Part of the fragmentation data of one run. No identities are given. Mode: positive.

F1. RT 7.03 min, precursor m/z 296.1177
78.0308,30
95.0558,45
96.0812,41
96.9863,50
106.0388,84
107.0510,51
108.0562,127
121.0493,109
122.0591,31
124.0277,33
133.0483,66
134.0585,31
135.0701,68
148.0746,37
149.0671,72
165.0191,38
212.0574,30
245.0662,32
246.0772,56
260.0999,421
263.0860,470
264.0894,187
265.0863,45
278.1048,999
279.1074,210
281.1046,70
282.0893,35
294.1083,51

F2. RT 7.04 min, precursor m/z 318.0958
99.0433,54
105.0404,64
117.0539,78
119.0514,113
121.0753,65
125.0183,46
130.0740,57
158.0638,64
256.1095,42
259.1236,61
262.1202,49
268.1092,46
271.0889,359
272.0956,301
273.0950,133
277.1515,81
283.1216,94
284.1028,318
285.1106,179
290.2319,54
291.1145,57
299.0845,62
300.1716,48
302.1288,127
303.0743,999
304.0936,166
305.0721,148
316.1157,94

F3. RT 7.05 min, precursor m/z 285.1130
94.0608,118
99.9471,30
104.0467,69
105.0390,46
106.0647,50
108.0389,36
111.0001,24
113.0301,32
115.0566,40
122.0602,91
133.0598,30
140.0381,24
149.0831,31
150.0530,55
154.0535,29
158.0622,29
181.0707,28
182.0675,31
205.0707,32
225.1507,31
249.0994,149
250.0948,42
265.2063,28
266.1319,43
267.1151,999
268.1138,233
269.0925,206
283.1024,39

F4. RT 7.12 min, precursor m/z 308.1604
95.0677,71
96.0708,56
108.0741,59
111.0321,34
115.0120,26
122.0891,61
124.0847,24
130.0662,69
135.0978,39
136.0766,24
146.0504,25
147.0816,34
163.1324,30
176.1079,39
178.1583,26
261.1305,29
263.1292,74
264.1336,561
265.1364,191
266.1411,56
273.1270,42
275.1217,44
286.0416,24
290.1480,300
291.1447,90
298.0949,30
306.1718,31
308.1561,999

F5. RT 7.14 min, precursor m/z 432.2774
98.0965,50
101.0774,50
107.0480,62
110.0692,48
199.0932,56
256.1388,59
270.0764,48
275.1534,60
285.0983,56
298.1535,50
299.0566,50
300.1203,50
306.1223,72
309.1897,63
317.1452,50
327.1885,115
328.1491,47
335.1313,50
360.1376,47
362.1872,49
371.2349,116
401.1285,50
413.1468,50
415.2559,999
416.2443,135
418.2498,65
430.1607,65
430.3285,131

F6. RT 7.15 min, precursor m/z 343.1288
94.0265,28
104.0554,16
110.0823,21
118.0592,16
120.0394,20
120.0853,18
136.0693,16
145.0705,22
158.0807,19
211.0235,16
261.0280,22
264.1126,18
268.0330,16
276.0880,18
284.1025,16
286.0695,35
295.1091,21
300.0899,20
301.1136,36
302.1132,16
307.1315,17
323.1393,27
325.1201,73
326.1157,21
327.1163,22
337.0381,16
341.1857,58
343.1324,999

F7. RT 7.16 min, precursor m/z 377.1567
120.0633,13
122.0653,13
201.0643,16
216.0908,50
273.1098,11
285.1060,12
308.1350,38
314.1186,10
317.1257,20
345.1304,487
346.1342,128
347.1380,10
349.0772,10
375.1484,11
377.1558,999

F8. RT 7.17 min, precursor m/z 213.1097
113.0381,25
115.0540,999
116.0562,109
140.0501,134
141.0586,40
167.0711,29
195.0935,51

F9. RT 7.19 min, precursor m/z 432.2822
96.0408,54
107.0791,55
108.0391,63
121.0755,79
125.0649,83
128.0649,66
129.0575,55
130.0699,63
133.0830,194
136.0761,55
171.0802,60
256.1844,61
262.1218,79
272.0768,122
278.1075,118
283.1977,74
288.1118,66
298.1835,79
327.1978,108
356.1386,60
371.2321,160
373.1625,58
394.0247,57
414.1178,99
415.2495,999
416.2438,188
429.1044,70
430.3162,219

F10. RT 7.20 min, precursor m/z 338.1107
100.1204,40
103.0611,39
108.0669,39
110.0572,54
123.0781,54
130.0614,60
132.0793,32
151.0704,32
155.0612,39
158.0897,46
245.0843,39
261.1130,61
261.1917,31
262.1104,49
265.0805,39
268.1040,31
276.1273,24
284.1095,27
289.1190,52
297.0960,37
302.1359,41
304.1083,64
320.1153,44
321.1445,39
322.1407,68
323.1008,34
336.1295,77
338.1152,999

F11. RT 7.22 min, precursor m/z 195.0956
84.9351,310
89.0356,279
91.0552,271
93.0552,387
95.0527,132
95.1066,77
104.0433,341
105.0390,325
107.0540,999
108.0665,178
109.0189,349
111.9965,85
112.0700,287
113.0402,426
114.0583,225
115.0569,929
117.0452,333
118.0309,155
119.0592,573
121.0483,271
122.0632,372
136.0271,410
139.0524,77
140.0502,318
149.0569,170

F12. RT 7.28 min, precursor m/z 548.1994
125.0766,325
135.0981,463
194.1336,366
284.0967,999
286.1122,682
288.0981,975
289.1116,398
291.0981,366
291.2448,853
309.0871,544
310.1190,447
317.0815,333
318.0473,366
329.0948,520
333.0658,349
334.0869,374
347.1277,406
356.0675,625
374.1394,349
389.6861,349
396.1603,366
401.1641,439
409.1310,357
419.1490,341
509.1064,455
530.2542,731
546.1870,422
546.2354,374

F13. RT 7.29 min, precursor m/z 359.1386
98.0908,55
103.0476,89
115.0496,68
118.0622,69
121.0556,57
130.0637,999
131.0632,60
143.0745,132
146.0600,54
156.0562,47
158.0598,357
159.0651,244
203.0911,69
255.1035,58
260.1275,69
267.1070,152
271.1126,50
295.1470,55
299.1134,183
314.0463,78
315.0302,84
317.0970,55
331.0551,114
333.0468,380
342.2008,72
343.1830,64
356.0673,64
357.1653,153

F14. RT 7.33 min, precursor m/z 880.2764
304.0760,138
314.0305,146
316.0552,120
317.0600,163
322.0367,107
333.0453,803
334.0523,275
335.0544,107
356.0670,107
357.0644,170
361.0444,999
362.0634,170
363.0468,271
377.1127,105
389.0701,97
397.0971,153
402.0728,251
403.0847,288
484.1034,114
553.1794,97
577.1545,193
593.1219,112
620.1272,138
621.1413,140
622.1584,185
623.1437,305
624.2496,138
740.8985,107

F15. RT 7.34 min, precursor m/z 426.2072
91.0486,208
109.0201,236
109.1029,198
120.0755,222
122.0725,391
151.0410,275
158.0625,217
164.0647,208
249.1358,236
260.1167,208
267.0964,208
270.0846,232
290.0399,222
301.1618,357
302.1790,270
311.1405,251
314.1407,217
317.1145,217
322.1012,236
325.0971,376
337.2077,222
356.0520,265
363.1405,222
364.8191,227
365.2149,362
389.0201,285
408.2047,999
424.1787,343

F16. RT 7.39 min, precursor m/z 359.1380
103.0483,219
108.0693,231
115.0539,294
121.0639,277
123.0988,266
128.0450,248
130.0696,999
132.0722,225
142.0571,266
159.0638,554
160.0731,525
259.0502,231
265.0901,248
275.0076,231
295.0736,225
299.1025,595
300.1174,416
304.0977,306
305.2408,231
305.7546,248
315.0362,606
323.2447,271
331.0815,248
333.0541,906
334.0458,450
341.2785,335
344.1182,491
357.1706,433

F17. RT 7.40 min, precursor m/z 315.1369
98.0018,28
102.0348,27
108.0356,25
110.0533,25
117.0857,34
144.0799,27
155.0576,25
160.0944,27
160.1324,30
167.0668,41
168.1017,29
211.0934,28
247.1937,33
253.1077,29
256.0990,79
259.1062,25
266.1269,36
270.1077,30
271.0833,51
272.0912,81
282.9248,28
283.1100,999
284.1099,214
297.1330,63
298.1163,139
299.1411,55
300.1140,52
313.0894,35

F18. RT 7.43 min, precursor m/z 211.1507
95.0683,64
96.0398,48
97.0641,145
98.0538,461
103.0500,70
109.0080,73
109.0858,253
110.0630,128
112.0438,97
113.0754,102
114.0891,999
115.0522,380
119.0846,58
122.0708,58
125.0713,94
126.0379,77
127.0829,74
136.0270,69
137.0956,78
138.1297,302
140.0493,170
142.0684,53
153.0682,68
154.0809,162
155.0735,135
155.1504,115
166.1241,73
183.1478,129

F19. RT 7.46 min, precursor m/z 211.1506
86.0966,44
94.0584,30
97.0426,80
98.0530,232
99.0852,81
108.0782,43
109.0133,40
109.0801,126
110.0686,82
112.0256,84
113.0661,130
114.0907,999
115.0558,261
125.0694,74
126.1271,28
127.0801,51
135.0905,38
137.0673,107
138.1255,422
139.1273,45
140.0449,31
153.0713,112
154.0759,258
155.0735,46
155.1558,151
164.0198,28
169.0772,42
183.1531,142

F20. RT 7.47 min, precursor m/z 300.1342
103.0512,33
104.0544,31
106.0610,28
113.0667,68
115.0523,21
120.0868,40
128.0475,53
130.0652,506
131.0648,50
132.0443,158
139.0841,22
140.0492,21
146.0667,45
157.0752,36
158.0593,49
254.1275,41
282.1241,999
283.1171,340
284.1194,54
300.1372,587

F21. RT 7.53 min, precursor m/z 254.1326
94.0896,41
99.0159,186
100.9700,77
102.8560,50
103.0579,223
107.0663,204
110.1000,145
117.0597,331
118.0431,141
120.0865,164
121.0609,368
123.1110,227
130.0597,263
131.0699,64
142.1547,109
146.0623,604
147.0748,168
154.0648,999
155.0573,500
181.0794,300
182.0742,372
191.0705,236
199.1042,209
211.0580,59
240.0854,195
251.1240,109

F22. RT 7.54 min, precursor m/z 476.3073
98.0102,51
115.0537,56
133.0806,83
188.1409,51
266.1680,56
284.0807,93
300.1303,191
307.1160,78
309.1802,75
311.1580,70
315.1236,65
334.1173,65
343.1065,78
353.1203,61
353.2169,119
371.2357,57
376.0954,57
397.2483,60
398.1225,53
415.2530,195
420.2061,57
442.1539,55
459.2734,999
460.2881,139
460.4472,62
461.2774,119
474.2179,116
476.3141,168

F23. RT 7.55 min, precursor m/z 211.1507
91.0542,54
97.0409,203
98.0525,627
108.0848,150
109.0862,173
110.0748,122
112.0418,60
113.0427,88
114.0893,999
115.0522,982
116.0562,231
119.0466,68
120.0382,86
125.0693,189
127.0824,149
128.0475,67
137.0724,100
138.1257,432
139.1245,58
140.0501,241
153.0689,179
154.0779,111
155.0674,68
155.1261,63
167.1165,81
169.0695,67
183.1485,236
195.0405,58

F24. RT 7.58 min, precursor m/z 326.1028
96.0640,40
105.0522,38
106.0612,53
110.0748,51
120.0840,35
122.0606,65
128.0477,41
129.0629,35
130.0645,336
131.0739,58
138.0769,40
154.0674,68
167.0797,41
264.0701,70
265.1624,38
267.1431,56
280.1001,60
281.1364,37
292.0573,110
293.0669,194
294.1079,45
295.9752,35
298.1095,93
306.1130,60
307.1567,58
308.0922,999
309.0957,241
326.1071,713

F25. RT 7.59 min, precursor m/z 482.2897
97.0590,24
103.0528,46
105.0670,32
107.0838,22
129.0523,22
136.0706,48
156.0733,25
158.1125,25
260.1112,28
271.1005,23
284.1466,30
285.1264,24
287.0767,23
305.0894,24
306.1671,23
311.9817,30
333.0837,24
361.1696,24
366.1809,23
369.0806,23
372.1549,23
381.1350,26
406.9896,29
445.1248,23
463.0997,29
464.1886,67
480.2003,72
482.2889,999

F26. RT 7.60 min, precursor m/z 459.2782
82.0449,310
107.0852,310
119.0578,303
121.0564,681
144.0688,333
183.0604,303
249.1210,340
270.1024,318
272.1056,356
279.1825,408
285.0662,386
300.1274,613
303.1040,605
326.1159,583
345.1674,310
346.1478,386
353.6705,325
361.0871,340
382.1685,303
386.1662,318
392.1653,363
394.1234,310
398.0616,635
412.1841,424
439.1590,401
442.1194,340
443.1747,507
457.2063,999

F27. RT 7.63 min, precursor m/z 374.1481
100.0406,59
103.0475,41
110.0585,37
115.0555,92
118.0765,27
121.0667,44
129.0603,23
130.0631,639
131.0675,27
143.0831,28
158.0591,259
159.0586,36
163.0338,23
170.0572,48
198.0844,23
276.9995,44
287.0175,23
299.0626,23
309.1907,31
315.1113,999
316.1155,200
319.3048,27
321.1247,23
329.1624,35
355.1867,59
356.1487,66
372.1783,62
374.1489,154

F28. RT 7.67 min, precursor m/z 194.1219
91.0505,78
93.0663,39
102.0448,20
103.0521,217
104.0552,20
121.0637,999
122.0670,108

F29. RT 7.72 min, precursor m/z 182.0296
89.0458,287
95.0081,322
103.0298,260
104.0458,999
105.0451,329
109.0075,903
110.0024,294
110.1022,219
114.0362,342
115.0507,500
117.0520,363
120.0415,164
123.0618,315
129.0549,246
130.0675,267
131.0918,219
136.0204,356
145.0730,185
148.0118,219
149.0331,130
160.0669,315
169.0708,226

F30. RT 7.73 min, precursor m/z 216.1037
96.9991,405
99.0458,491
102.0496,293
103.0513,370
109.0245,233
112.0220,353
115.0509,999
116.0419,646
118.0579,465
118.1334,103
118.9276,233
119.0317,431
120.0753,301
128.0396,181
130.0708,293
132.0807,310
136.9824,241
140.0480,388
141.0849,215
145.0761,241
153.0022,413
158.0650,388
166.1309,198

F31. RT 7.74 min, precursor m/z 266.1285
96.0481,38
97.0225,21
98.0589,51
103.0494,58
104.0747,30
107.0582,52
109.0108,33
110.1076,30
115.0570,34
121.0810,30
123.0691,21
126.0347,39
127.0456,37
128.0606,34
129.0552,27
130.0699,86
135.0841,44
141.0624,24
151.0753,19
153.0637,66
154.0632,147
155.0715,35
161.0750,36
181.0731,76
247.1066,29
253.0738,35
264.1492,31
266.1271,999

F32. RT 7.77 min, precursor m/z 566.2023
130.0664,86
253.9987,144
265.0595,85
267.0704,84
295.0502,87
310.0611,231
328.0761,159
354.1965,72
355.0650,85
356.0642,999
357.0736,130
358.0678,98
367.1572,68
372.1060,74
374.0839,381
375.1338,127
376.0900,107
394.1584,69
397.0843,213
398.1008,102
435.1547,78
474.1870,71
494.2131,81
495.2012,98
510.2053,124
520.1916,99
538.2156,471
539.2201,112

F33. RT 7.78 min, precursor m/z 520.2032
110.0625,131
121.0609,172
133.0491,107
164.0958,96
267.0902,211
268.0958,142
277.1620,139
288.1331,119
292.1040,96
297.1152,105
308.1173,193
311.0757,773
312.1066,164
324.1251,113
325.0620,139
326.1226,217
328.1214,105
329.0830,564
348.1104,103
352.0932,402
353.1021,139
423.1213,98
493.2121,999
494.2128,441
502.1667,144
517.2253,162
518.2466,238
520.2059,234

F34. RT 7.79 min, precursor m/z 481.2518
254.0977,26
266.1461,25
276.1115,28
278.1193,32
279.1571,43
287.1070,32
289.1181,54
292.0920,36
299.1253,25
306.1686,46
319.1382,26
321.1585,25
324.1055,26
350.1208,43
351.1739,27
361.1642,30
378.1470,27
389.2210,29
417.2433,43
437.3504,27
445.2370,51
446.2325,27
447.3740,40
462.2155,27
463.2299,56
465.2313,28
479.2083,42
481.2534,999

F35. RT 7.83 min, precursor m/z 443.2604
99.0385,135
108.0503,138
110.0764,157
121.0686,154
129.0530,138
144.0785,189
158.0641,166
211.1747,138
233.1201,391
262.0875,160
266.1169,154
267.0920,192
274.1503,999
275.1466,230
283.0375,138
293.1151,138
323.0842,256
326.1252,138
355.1417,173
382.1065,147
383.1141,138
386.1593,234
396.1902,157
413.1693,163
419.1198,179
423.1440,189
425.1573,141
441.1993,362

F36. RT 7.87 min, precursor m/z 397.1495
97.0291,97
105.0712,90
111.9875,86
115.0475,86
125.0490,97
169.1308,90
235.1010,88
264.1455,102
265.1133,92
271.0762,96
277.1965,90
291.1314,94
292.1222,94
298.1127,155
314.0858,217
332.0465,94
335.1304,207
336.1208,135
340.1402,97
353.1430,143
356.0493,109
360.1566,102
363.2899,109
378.1358,183
380.1310,153
382.2060,105
395.2040,201
397.1542,999

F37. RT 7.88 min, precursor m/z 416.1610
96.0752,67
107.0627,70
124.0906,85
130.0616,241
143.0815,77
158.0551,102
250.1220,65
256.1648,79
258.0893,92
267.0829,67
272.0876,103
283.1004,170
287.0996,80
302.1054,70
312.1498,70
329.1056,84
330.1569,82
331.8280,74
333.1827,67
358.1607,79
371.1071,79
397.1671,300
398.1559,93
399.1540,139
400.1314,226
401.1437,160
414.2858,151
416.1615,999

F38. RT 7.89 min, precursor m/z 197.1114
96.0675,96
97.0603,91
103.0529,105
104.0554,103
106.0581,69
107.1283,48
108.0543,105
109.0459,98
111.0497,91
113.9972,89
115.0547,999
116.0567,114
117.0596,229
121.0691,352
122.0677,341
123.0684,117
127.0827,140
128.0562,222
129.0898,112
130.0757,133
136.0710,73
150.0747,112
154.0736,370
155.0701,226
156.1064,128
179.1073,50
181.0716,149
182.0704,130

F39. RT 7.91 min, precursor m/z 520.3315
94.0556,53
133.0847,195
135.0550,58
294.0972,53
300.1201,65
307.1167,164
308.1103,77
309.1012,63
309.1946,102
311.0700,104
312.0920,73
327.2000,65
329.0771,98
343.1080,62
352.1148,132
353.2238,254
371.2343,81
415.2389,93
449.2285,58
459.2813,199
479.1879,54
493.2094,167
503.3057,999
504.3062,299
505.3024,92
516.2479,70
517.2115,65
518.2204,127

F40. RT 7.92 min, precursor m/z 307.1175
92.0470,89
102.0881,114
106.0642,98
109.0604,201
114.0905,62
119.0546,82
120.0660,82
121.0739,60
121.8680,60
130.0673,89
137.0470,80
144.0420,78
158.0516,60
159.0476,78
246.0744,98
259.1049,100
265.0742,80
266.0783,96
287.1276,98
288.1944,85
289.1263,100
290.1243,172
291.1056,170
292.0596,96
292.1500,71
305.1703,183
305.3025,94
307.1204,999

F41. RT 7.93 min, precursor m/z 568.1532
112.9745,426
136.0735,543
270.0229,610
280.1123,338
296.0209,514
300.1328,676
304.1332,330
307.1268,536
316.1359,632
322.1186,874
326.1774,330
329.0773,646
332.0359,448
337.0577,345
338.0995,867
343.1031,389
348.1046,419
353.0609,426
356.0672,999
358.1480,698
383.1249,330
406.1214,448
434.1538,382
451.1585,382
502.3806,353
538.2025,411
550.2389,389
566.1643,838

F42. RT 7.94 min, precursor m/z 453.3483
91.0471,134
98.0521,185
114.0951,198
120.0770,236
121.0653,249
268.1118,195
277.0443,153
279.0950,150
285.1325,191
286.0694,140
289.0891,191
299.0048,160
300.0990,243
319.0630,150
340.0971,144
342.0813,140
344.1358,153
390.1755,214
391.1445,150
411.0545,255
413.2701,188
435.1959,172
435.3293,482
436.3110,137
450.1351,172
451.1901,383
451.3359,153
453.3448,999

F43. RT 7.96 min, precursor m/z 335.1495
91.0523,41
105.0602,27
109.0601,23
115.0522,22
121.0667,34
125.0438,23
129.0656,21
144.0839,24
146.0677,39
149.0681,23
160.1011,22
181.0747,24
240.1485,25
261.0987,22
263.0883,37
269.1122,23
278.0367,20
291.1230,22
292.0977,29
298.0880,25
304.1344,21
307.0805,22
307.1621,22
319.1129,23
331.1093,30
333.1430,78
333.3196,21
335.1515,999

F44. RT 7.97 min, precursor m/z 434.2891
107.0825,52
108.0409,32
124.0737,27
125.0653,25
130.0681,43
196.2298,27
258.1158,29
260.0931,25
283.0474,28
285.1494,46
309.0649,28
317.1637,37
333.1155,30
334.2049,30
337.1088,26
374.1585,39
377.1362,29
389.1883,29
390.1219,36
397.1769,46
404.8407,26
416.1970,33
417.1224,44
417.2987,28
419.1577,29
432.1573,32
432.3153,29
434.2895,999

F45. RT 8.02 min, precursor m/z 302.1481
91.0454,110
93.0547,76
96.0798,73
99.0777,69
102.0354,78
105.0657,69
108.0833,96
111.0419,220
115.0521,182
120.0748,96
123.0845,71
129.1034,133
130.0709,563
132.0402,151
149.0796,76
158.0628,73
160.0288,73
256.1375,128
257.0560,76
269.1228,80
272.1347,71
282.1174,191
283.1103,273
284.1402,999
285.1397,330
286.1378,73
288.0830,103
300.1291,236

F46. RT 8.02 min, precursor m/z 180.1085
89.0343,103
91.0486,168
93.0660,243
94.0715,149
102.0412,133
103.0519,725
104.0647,76
107.0529,84
109.0680,118
117.0508,58
119.0569,41
121.0628,999
122.0684,180
123.0616,70
124.0988,49
129.0086,51
131.0695,74
132.0689,41
133.0772,128
135.0939,111
137.1121,106
139.1023,42
141.0462,55
143.0636,52
145.0744,52
159.0809,43
163.1104,97
165.0604,49

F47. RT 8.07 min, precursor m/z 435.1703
105.0665,76
120.0452,34
158.0579,64
257.0972,52
259.2077,48
269.1886,37
276.1205,35
283.1093,102
285.1336,79
286.1255,59
323.9688,37
332.1688,35
351.0877,48
356.0589,33
388.2479,37
390.1704,54
397.1059,54
398.0697,34
398.1966,37
401.1841,34
415.0850,48
416.0899,44
417.1607,62
418.1697,41
419.1615,39
420.1225,34
433.1856,131
435.1652,999

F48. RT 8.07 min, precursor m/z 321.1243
95.0478,81
109.0702,103
113.0419,88
119.0473,141
120.0793,156
123.0868,81
125.0469,90
128.0679,131
130.0613,399
132.0368,84
148.0936,137
152.0913,105
158.0584,244
159.0625,105
245.0808,114
251.0765,101
262.1024,120
275.1023,109
277.1373,84
280.0923,84
293.1738,124
302.1159,189
304.0840,148
305.1067,86
305.1991,107
314.1009,86
319.1739,167
321.1224,999

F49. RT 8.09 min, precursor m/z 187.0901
89.0368,774
89.9393,370
91.0296,105
98.0686,379
102.0424,612
103.0638,354
104.0275,475
106.0641,370
107.0781,322
112.9799,185
113.1439,64
114.0141,258
115.0553,999
116.0489,354
117.0580,435
118.0774,346
120.0505,443
126.0317,210
130.0545,709
131.0571,226
140.0493,362
144.0502,443
145.0378,322
155.0659,218
187.0872,830

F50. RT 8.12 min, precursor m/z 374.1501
100.0230,93
115.0655,115
130.0632,999
131.0766,123
144.0334,64
145.0787,180
151.0948,90
158.0605,579
159.0655,168
179.8254,64
197.0887,67
198.0515,76
256.0841,64
263.1523,64
270.0881,133
271.1170,90
279.0793,70
298.1112,66
309.1208,67
315.1086,887
316.1298,327
326.1819,69
342.1451,66
355.1091,124
356.1629,126
359.1456,67
367.1342,72
372.1732,419

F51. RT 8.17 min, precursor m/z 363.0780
138.0018,20
150.0829,22
164.8441,21
235.1325,24
258.0785,478
259.0840,172
260.0927,23
261.0437,38
263.0436,26
268.0905,22
274.0511,24
280.1028,21
287.0857,21
290.0476,71
291.0554,68
301.0697,24
303.0541,29
316.0770,32
317.0939,26
319.0544,999
320.0608,150
321.0583,77
334.9136,21
344.1324,61
345.1561,22
361.1684,35
363.0834,763

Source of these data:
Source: Bacteria (unidentified marine isolate)
Acquired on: micrOTOF-Q II
Material: bacterial culture extract
Extract: ethyl acetate
Medium: A1 liquid medium
Method: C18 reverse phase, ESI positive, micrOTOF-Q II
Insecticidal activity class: C
Data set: Dataset Creation from GNPS Molcular Networking
